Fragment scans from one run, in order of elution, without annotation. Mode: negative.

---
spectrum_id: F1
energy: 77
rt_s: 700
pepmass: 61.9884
mass: [45.9935, 61.9884]
RelativeIntensity: [0.068, 1.000]

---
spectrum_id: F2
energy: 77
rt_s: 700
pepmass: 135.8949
mass: [74.0240, 91.0506, 118.0333, 119.0173, 135.8950]
RelativeIntensity: [0.150, 1.000, 0.053, 0.252, 0.088]

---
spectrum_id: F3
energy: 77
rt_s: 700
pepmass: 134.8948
mass: [90.0472, 91.0505, 99.9260, 118.0138, 134.8948]
RelativeIntensity: [0.026, 0.010, 0.129, 0.012, 1.000]

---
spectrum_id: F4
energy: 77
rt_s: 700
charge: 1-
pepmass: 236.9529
mass: [76.9704, 99.9258, 100.9340, 116.9286]
RelativeIntensity: [0.041, 0.387, 0.077, 1.000]

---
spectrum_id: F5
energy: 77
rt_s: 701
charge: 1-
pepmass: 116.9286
mass: [59.0140, 73.0296, 99.9259, 116.9287]
RelativeIntensity: [0.017, 0.109, 0.365, 1.000]

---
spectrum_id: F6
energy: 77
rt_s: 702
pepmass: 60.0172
mass: [59.0140, 60.0173]
RelativeIntensity: [0.005, 1.000]

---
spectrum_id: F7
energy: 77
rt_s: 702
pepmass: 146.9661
mass: [45.9935, 61.9884]
RelativeIntensity: [0.047, 1.000]

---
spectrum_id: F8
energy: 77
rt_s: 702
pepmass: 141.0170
mass: [59.0139]
RelativeIntensity: [1.000]

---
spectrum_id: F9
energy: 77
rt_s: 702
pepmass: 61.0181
mass: [61.0181]
RelativeIntensity: [1.000]

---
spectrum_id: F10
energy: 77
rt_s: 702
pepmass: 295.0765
mass: [91.0507, 136.0438, 167.8406, 213.2276, 231.9999]
RelativeIntensity: [0.331, 1.000, 0.172, 0.116, 0.139]

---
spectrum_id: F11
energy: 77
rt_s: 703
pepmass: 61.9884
mass: [45.9935, 61.9884]
RelativeIntensity: [0.072, 1.000]

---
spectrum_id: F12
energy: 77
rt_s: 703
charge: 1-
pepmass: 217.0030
mass: [59.0139, 174.9925, 217.0037]
RelativeIntensity: [1.000, 0.262, 0.132]

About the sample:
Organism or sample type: Escherichia coli
Acquired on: Thermo Orbitrap Exploris 240
Run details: treatment: untreated growth control; time: 2 h; strain: clinical isolate; material: bacterial cell pellet; timepoint: 2h; sample source: E coli bacteria medium supernatant
Dataset: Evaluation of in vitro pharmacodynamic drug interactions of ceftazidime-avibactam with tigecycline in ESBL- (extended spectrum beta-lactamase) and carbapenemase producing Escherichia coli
